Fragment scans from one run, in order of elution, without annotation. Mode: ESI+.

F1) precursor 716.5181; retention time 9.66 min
m/z=81.030, RelativeIntensity=20.3 / m/z=101.094, RelativeIntensity=20.0 / m/z=115.109, RelativeIntensity=54.2 / m/z=116.114, RelativeIntensity=15.7 / m/z=117.087, RelativeIntensity=13.7 / m/z=173.151, RelativeIntensity=100.0 / m/z=175.130, RelativeIntensity=18.2 / m/z=185.129, RelativeIntensity=16.5 / m/z=214.152, RelativeIntensity=45.0 / m/z=231.194, RelativeIntensity=16.9 / m/z=234.177, RelativeIntensity=10.1 / m/z=289.236, RelativeIntensity=17.2 / m/z=290.242, RelativeIntensity=10.2 / m/z=299.734, RelativeIntensity=12.1 / m/z=347.273, RelativeIntensity=10.9 / m/z=387.275, RelativeIntensity=13.3 / m/z=427.306, RelativeIntensity=11.6 / m/z=485.349, RelativeIntensity=26.4

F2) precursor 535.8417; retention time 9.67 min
m/z=98.984, RelativeIntensity=18.2 / m/z=244.810, RelativeIntensity=15.7 / m/z=272.807, RelativeIntensity=18.9 / m/z=282.279, RelativeIntensity=65.4 / m/z=318.790, RelativeIntensity=45.5 / m/z=319.791, RelativeIntensity=16.4 / m/z=336.803, RelativeIntensity=15.7 / m/z=363.785, RelativeIntensity=87.7 / m/z=379.875, RelativeIntensity=18.6 / m/z=406.808, RelativeIntensity=16.2 / m/z=408.790, RelativeIntensity=25.9 / m/z=426.797, RelativeIntensity=33.9 / m/z=451.817, RelativeIntensity=20.5 / m/z=453.784, RelativeIntensity=41.1 / m/z=471.796, RelativeIntensity=100.0 / m/z=472.795, RelativeIntensity=27.3 / m/z=489.814, RelativeIntensity=78.9 / m/z=513.820, RelativeIntensity=19.5

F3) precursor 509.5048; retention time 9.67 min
m/z=141.161, RelativeIntensity=32.6 / m/z=169.047, RelativeIntensity=21.5 / m/z=183.208, RelativeIntensity=51.5 / m/z=188.993, RelativeIntensity=30.9 / m/z=253.259, RelativeIntensity=24.1 / m/z=254.249, RelativeIntensity=41.2 / m/z=282.280, RelativeIntensity=100.0 / m/z=283.280, RelativeIntensity=52.1 / m/z=291.913, RelativeIntensity=23.5 / m/z=293.003, RelativeIntensity=28.8 / m/z=299.303, RelativeIntensity=42.1 / m/z=310.308, RelativeIntensity=35.9 / m/z=321.949, RelativeIntensity=21.5 / m/z=420.993, RelativeIntensity=25.3 / m/z=431.915, RelativeIntensity=23.5 / m/z=465.853, RelativeIntensity=24.1 / m/z=469.380, RelativeIntensity=28.8 / m/z=509.501, RelativeIntensity=93.5

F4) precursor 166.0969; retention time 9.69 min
m/z=122.080, RelativeIntensity=13.6 / m/z=124.084, RelativeIntensity=22.4 / m/z=126.066, RelativeIntensity=19.6 / m/z=166.093, RelativeIntensity=100.0

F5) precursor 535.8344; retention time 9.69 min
m/z=217.854, RelativeIntensity=33.9 / m/z=271.796, RelativeIntensity=38.2 / m/z=273.790, RelativeIntensity=41.9 / m/z=282.279, RelativeIntensity=100.0 / m/z=317.799, RelativeIntensity=40.4 / m/z=318.792, RelativeIntensity=74.0 / m/z=319.796, RelativeIntensity=34.3 / m/z=336.800, RelativeIntensity=36.1 / m/z=363.792, RelativeIntensity=56.9 / m/z=371.102, RelativeIntensity=35.2 / m/z=381.801, RelativeIntensity=65.1 / m/z=406.807, RelativeIntensity=46.2 / m/z=408.805, RelativeIntensity=53.2 / m/z=426.801, RelativeIntensity=51.7 / m/z=453.785, RelativeIntensity=33.3 / m/z=471.801, RelativeIntensity=62.1 / m/z=489.801, RelativeIntensity=89.3 / m/z=490.811, RelativeIntensity=62.4

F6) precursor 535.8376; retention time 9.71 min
m/z=172.862, RelativeIntensity=34.8 / m/z=246.799, RelativeIntensity=28.1 / m/z=274.798, RelativeIntensity=68.4 / m/z=282.276, RelativeIntensity=70.4 / m/z=283.283, RelativeIntensity=25.8 / m/z=299.312, RelativeIntensity=35.3 / m/z=318.795, RelativeIntensity=91.2 / m/z=336.801, RelativeIntensity=26.3 / m/z=363.792, RelativeIntensity=44.6 / m/z=381.800, RelativeIntensity=43.6 / m/z=408.785, RelativeIntensity=56.2 / m/z=426.795, RelativeIntensity=46.9 / m/z=453.781, RelativeIntensity=75.7 / m/z=471.794, RelativeIntensity=100.0 / m/z=487.807, RelativeIntensity=26.3 / m/z=489.802, RelativeIntensity=83.7 / m/z=507.813, RelativeIntensity=36.6 / m/z=512.815, RelativeIntensity=36.6

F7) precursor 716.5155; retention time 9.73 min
m/z=99.078, RelativeIntensity=17.9 / m/z=115.111, RelativeIntensity=83.2 / m/z=116.121, RelativeIntensity=24.7 / m/z=117.089, RelativeIntensity=30.4 / m/z=173.150, RelativeIntensity=100.0 / m/z=231.194, RelativeIntensity=43.4 / m/z=233.176, RelativeIntensity=26.6 / m/z=243.176, RelativeIntensity=54.4 / m/z=272.205, RelativeIntensity=16.7 / m/z=272.715, RelativeIntensity=23.6 / m/z=299.239, RelativeIntensity=17.2 / m/z=301.214, RelativeIntensity=21.6 / m/z=309.224, RelativeIntensity=16.7 / m/z=349.250, RelativeIntensity=19.4 / m/z=429.275, RelativeIntensity=35.4 / m/z=544.385, RelativeIntensity=29.9 / m/z=619.439, RelativeIntensity=22.5 / m/z=694.657, RelativeIntensity=16.7

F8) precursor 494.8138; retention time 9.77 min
m/z=117.958, RelativeIntensity=28.5 / m/z=165.071, RelativeIntensity=24.9 / m/z=190.903, RelativeIntensity=20.3 / m/z=216.803, RelativeIntensity=24.3 / m/z=228.115, RelativeIntensity=38.7 / m/z=246.846, RelativeIntensity=21.5 / m/z=261.147, RelativeIntensity=28.5 / m/z=274.803, RelativeIntensity=37.8 / m/z=318.788, RelativeIntensity=100.0 / m/z=336.807, RelativeIntensity=26.3 / m/z=363.784, RelativeIntensity=28.5 / m/z=364.942, RelativeIntensity=22.3 / m/z=406.793, RelativeIntensity=23.7 / m/z=471.788, RelativeIntensity=44.6 / m/z=472.781, RelativeIntensity=28.2 / m/z=489.655, RelativeIntensity=21.5 / m/z=489.801, RelativeIntensity=26.0 / m/z=490.814, RelativeIntensity=27.7

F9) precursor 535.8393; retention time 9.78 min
m/z=228.113, RelativeIntensity=26.3 / m/z=243.804, RelativeIntensity=16.8 / m/z=273.813, RelativeIntensity=17.8 / m/z=274.804, RelativeIntensity=27.6 / m/z=281.296, RelativeIntensity=18.2 / m/z=282.280, RelativeIntensity=79.4 / m/z=318.791, RelativeIntensity=73.2 / m/z=319.794, RelativeIntensity=18.8 / m/z=363.788, RelativeIntensity=33.6 / m/z=381.792, RelativeIntensity=22.3 / m/z=408.787, RelativeIntensity=25.2 / m/z=410.792, RelativeIntensity=17.1 / m/z=449.808, RelativeIntensity=20.9 / m/z=453.782, RelativeIntensity=32.5 / m/z=471.800, RelativeIntensity=43.9 / m/z=489.805, RelativeIntensity=100.0 / m/z=507.807, RelativeIntensity=27.7 / m/z=512.821, RelativeIntensity=22.1

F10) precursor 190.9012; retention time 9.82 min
m/z=151.937, RelativeIntensity=35.0 / m/z=165.965, RelativeIntensity=100.0

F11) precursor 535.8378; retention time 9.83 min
m/z=173.038, RelativeIntensity=12.1 / m/z=190.871, RelativeIntensity=17.7 / m/z=274.803, RelativeIntensity=25.5 / m/z=282.280, RelativeIntensity=52.7 / m/z=299.302, RelativeIntensity=15.8 / m/z=318.791, RelativeIntensity=51.3 / m/z=319.796, RelativeIntensity=12.3 / m/z=379.787, RelativeIntensity=15.2 / m/z=453.780, RelativeIntensity=23.8 / m/z=471.794, RelativeIntensity=17.2 / m/z=472.795, RelativeIntensity=24.3 / m/z=478.298, RelativeIntensity=12.5 / m/z=487.809, RelativeIntensity=14.3 / m/z=488.812, RelativeIntensity=13.0 / m/z=489.805, RelativeIntensity=100.0 / m/z=507.802, RelativeIntensity=19.4 / m/z=510.816, RelativeIntensity=13.3 / m/z=512.847, RelativeIntensity=12.3

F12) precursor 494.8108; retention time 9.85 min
m/z=148.038, RelativeIntensity=18.0 / m/z=159.028, RelativeIntensity=23.5 / m/z=195.895, RelativeIntensity=26.5 / m/z=226.215, RelativeIntensity=35.9 / m/z=229.805, RelativeIntensity=23.5 / m/z=245.799, RelativeIntensity=18.2 / m/z=246.806, RelativeIntensity=19.7 / m/z=274.799, RelativeIntensity=28.9 / m/z=318.789, RelativeIntensity=100.0 / m/z=334.783, RelativeIntensity=21.1 / m/z=427.772, RelativeIntensity=19.2 / m/z=453.396, RelativeIntensity=23.1 / m/z=453.775, RelativeIntensity=27.2 / m/z=453.795, RelativeIntensity=26.0 / m/z=475.406, RelativeIntensity=36.2 / m/z=489.799, RelativeIntensity=21.6 / m/z=489.817, RelativeIntensity=24.8 / m/z=490.795, RelativeIntensity=25.5

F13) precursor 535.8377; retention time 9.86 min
m/z=198.873, RelativeIntensity=16.8 / m/z=228.115, RelativeIntensity=19.5 / m/z=245.792, RelativeIntensity=15.5 / m/z=246.803, RelativeIntensity=27.2 / m/z=274.803, RelativeIntensity=35.6 / m/z=282.277, RelativeIntensity=39.8 / m/z=283.259, RelativeIntensity=16.8 / m/z=299.317, RelativeIntensity=15.5 / m/z=318.789, RelativeIntensity=36.5 / m/z=361.790, RelativeIntensity=15.0 / m/z=363.786, RelativeIntensity=40.7 / m/z=408.789, RelativeIntensity=33.8 / m/z=426.797, RelativeIntensity=15.5 / m/z=453.783, RelativeIntensity=18.5 / m/z=471.794, RelativeIntensity=17.2 / m/z=489.808, RelativeIntensity=100.0 / m/z=495.995, RelativeIntensity=15.3 / m/z=512.822, RelativeIntensity=31.0

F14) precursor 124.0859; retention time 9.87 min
m/z=115.961, RelativeIntensity=0.8 / m/z=124.086, RelativeIntensity=100.0

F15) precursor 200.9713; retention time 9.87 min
m/z=130.937, RelativeIntensity=34.3 / m/z=137.963, RelativeIntensity=20.8 / m/z=138.974, RelativeIntensity=18.4 / m/z=141.930, RelativeIntensity=12.3 / m/z=159.944, RelativeIntensity=4.5 / m/z=177.959, RelativeIntensity=19.9 / m/z=182.958, RelativeIntensity=43.4 / m/z=200.971, RelativeIntensity=100.0

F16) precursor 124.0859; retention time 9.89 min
m/z=116.968, RelativeIntensity=0.7 / m/z=124.086, RelativeIntensity=100.0

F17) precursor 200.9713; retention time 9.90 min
m/z=84.014, RelativeIntensity=30.7 / m/z=102.944, RelativeIntensity=4.6 / m/z=109.970, RelativeIntensity=19.9 / m/z=138.965, RelativeIntensity=19.3 / m/z=141.932, RelativeIntensity=35.6 / m/z=155.974, RelativeIntensity=33.0 / m/z=156.981, RelativeIntensity=15.4 / m/z=158.067, RelativeIntensity=22.2 / m/z=177.014, RelativeIntensity=31.1 / m/z=177.957, RelativeIntensity=28.4 / m/z=178.963, RelativeIntensity=7.5 / m/z=178.989, RelativeIntensity=16.3 / m/z=200.974, RelativeIntensity=100.0

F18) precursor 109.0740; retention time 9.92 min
m/z=98.950, RelativeIntensity=18.2 / m/z=109.073, RelativeIntensity=100.0

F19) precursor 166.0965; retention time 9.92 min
m/z=97.069, RelativeIntensity=8.0 / m/z=107.969, RelativeIntensity=8.8 / m/z=122.085, RelativeIntensity=7.6 / m/z=124.085, RelativeIntensity=19.0 / m/z=125.085, RelativeIntensity=6.8 / m/z=148.088, RelativeIntensity=24.6 / m/z=166.095, RelativeIntensity=100.0

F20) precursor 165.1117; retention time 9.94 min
m/z=83.056, RelativeIntensity=2.2 / m/z=123.091, RelativeIntensity=3.2 / m/z=124.088, RelativeIntensity=3.0 / m/z=125.079, RelativeIntensity=5.2 / m/z=139.117, RelativeIntensity=2.6 / m/z=148.084, RelativeIntensity=3.9 / m/z=148.099, RelativeIntensity=3.4 / m/z=165.110, RelativeIntensity=100.0

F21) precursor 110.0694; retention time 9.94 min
m/z=82.933, RelativeIntensity=4.7 / m/z=93.042, RelativeIntensity=6.6 / m/z=100.947, RelativeIntensity=5.6 / m/z=110.070, RelativeIntensity=100.0

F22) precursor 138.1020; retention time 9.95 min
m/z=137.071, RelativeIntensity=7.4 / m/z=137.105, RelativeIntensity=49.4 / m/z=137.162, RelativeIntensity=2.0 / m/z=137.981, RelativeIntensity=9.3 / m/z=138.101, RelativeIntensity=100.0 / m/z=138.133, RelativeIntensity=8.1

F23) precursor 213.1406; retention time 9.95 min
m/z=113.938, RelativeIntensity=30.5 / m/z=169.075, RelativeIntensity=29.9 / m/z=170.187, RelativeIntensity=63.0 / m/z=173.102, RelativeIntensity=20.7 / m/z=195.095, RelativeIntensity=23.4 / m/z=195.126, RelativeIntensity=25.2 / m/z=213.137, RelativeIntensity=100.0

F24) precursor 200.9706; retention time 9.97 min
m/z=111.984, RelativeIntensity=21.6 / m/z=118.962, RelativeIntensity=15.1 / m/z=137.962, RelativeIntensity=37.8 / m/z=138.971, RelativeIntensity=17.3 / m/z=141.935, RelativeIntensity=34.4 / m/z=146.092, RelativeIntensity=12.2 / m/z=155.976, RelativeIntensity=21.2 / m/z=156.983, RelativeIntensity=17.6 / m/z=160.944, RelativeIntensity=14.2 / m/z=174.098, RelativeIntensity=23.0 / m/z=176.969, RelativeIntensity=17.3 / m/z=177.982, RelativeIntensity=21.6 / m/z=178.961, RelativeIntensity=18.2 / m/z=182.929, RelativeIntensity=12.2 / m/z=182.958, RelativeIntensity=18.5 / m/z=183.959, RelativeIntensity=22.3 / m/z=197.989, RelativeIntensity=21.2 / m/z=200.973, RelativeIntensity=100.0

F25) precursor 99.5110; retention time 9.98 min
m/z=78.998, RelativeIntensity=25.4 / m/z=79.993, RelativeIntensity=18.9 / m/z=82.937, RelativeIntensity=7.1 / m/z=84.000, RelativeIntensity=12.1 / m/z=87.003, RelativeIntensity=43.5 / m/z=88.002, RelativeIntensity=100.0 / m/z=88.024, RelativeIntensity=11.4 / m/z=89.001, RelativeIntensity=34.8 / m/z=91.001, RelativeIntensity=11.5 / m/z=93.998, RelativeIntensity=11.4 / m/z=96.007, RelativeIntensity=14.8 / m/z=97.006, RelativeIntensity=75.8 / m/z=98.004, RelativeIntensity=29.1

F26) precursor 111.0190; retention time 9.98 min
m/z=77.997, RelativeIntensity=5.4 / m/z=78.997, RelativeIntensity=5.5 / m/z=81.934, RelativeIntensity=4.1 / m/z=87.002, RelativeIntensity=16.3 / m/z=88.002, RelativeIntensity=7.7 / m/z=89.000, RelativeIntensity=6.8 / m/z=90.007, RelativeIntensity=7.4 / m/z=91.006, RelativeIntensity=5.5 / m/z=96.006, RelativeIntensity=8.4 / m/z=97.007, RelativeIntensity=7.0 / m/z=98.004, RelativeIntensity=5.7 / m/z=99.013, RelativeIntensity=22.2 / m/z=99.944, RelativeIntensity=4.3 / m/z=100.012, RelativeIntensity=9.6 / m/z=101.009, RelativeIntensity=4.7 / m/z=106.013, RelativeIntensity=5.0 / m/z=109.017, RelativeIntensity=8.1 / m/z=111.019, RelativeIntensity=100.0

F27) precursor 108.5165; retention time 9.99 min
m/z=76.999, RelativeIntensity=27.5 / m/z=77.997, RelativeIntensity=17.1 / m/z=81.933, RelativeIntensity=11.0 / m/z=81.999, RelativeIntensity=28.3 / m/z=86.006, RelativeIntensity=34.2 / m/z=87.004, RelativeIntensity=66.6 / m/z=89.008, RelativeIntensity=64.6 / m/z=89.932, RelativeIntensity=3.6 / m/z=89.953, RelativeIntensity=8.2 / m/z=90.953, RelativeIntensity=5.4 / m/z=97.933, RelativeIntensity=21.9 / m/z=98.012, RelativeIntensity=100.0 / m/z=98.938, RelativeIntensity=18.4 / m/z=99.945, RelativeIntensity=14.8

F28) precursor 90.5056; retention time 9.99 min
m/z=77.995, RelativeIntensity=44.5 / m/z=78.998, RelativeIntensity=17.6 / m/z=79.018, RelativeIntensity=9.5 / m/z=79.992, RelativeIntensity=19.3 / m/z=82.997, RelativeIntensity=24.4 / m/z=87.003, RelativeIntensity=69.8 / m/z=87.022, RelativeIntensity=23.6 / m/z=88.003, RelativeIntensity=100.0 / m/z=89.001, RelativeIntensity=69.8

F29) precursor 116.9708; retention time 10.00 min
m/z=74.931, RelativeIntensity=34.3 / m/z=94.942, RelativeIntensity=54.0 / m/z=98.034, RelativeIntensity=90.5 / m/z=102.939, RelativeIntensity=55.5 / m/z=106.939, RelativeIntensity=56.2 / m/z=108.959, RelativeIntensity=85.4 / m/z=109.958, RelativeIntensity=78.1 / m/z=111.055, RelativeIntensity=54.0 / m/z=113.962, RelativeIntensity=95.6 / m/z=116.971, RelativeIntensity=100.0

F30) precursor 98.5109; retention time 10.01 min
m/z=74.935, RelativeIntensity=10.9 / m/z=78.000, RelativeIntensity=14.2 / m/z=79.017, RelativeIntensity=3.8 / m/z=87.002, RelativeIntensity=100.0 / m/z=88.003, RelativeIntensity=27.1 / m/z=89.001, RelativeIntensity=8.1 / m/z=90.001, RelativeIntensity=11.1 / m/z=90.944, RelativeIntensity=5.3 / m/z=96.009, RelativeIntensity=17.9 / m/z=97.007, RelativeIntensity=30.9

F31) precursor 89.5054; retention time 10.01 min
m/z=77.996, RelativeIntensity=16.3 / m/z=81.042, RelativeIntensity=2.2 / m/z=82.995, RelativeIntensity=9.0 / m/z=87.003, RelativeIntensity=100.0 / m/z=87.033, RelativeIntensity=3.9 / m/z=87.999, RelativeIntensity=6.0

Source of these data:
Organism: Homo sapiens
Mass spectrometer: maXis
Preparation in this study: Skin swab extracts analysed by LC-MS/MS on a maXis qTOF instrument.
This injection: material: skin swab extract
Study: skin swabs
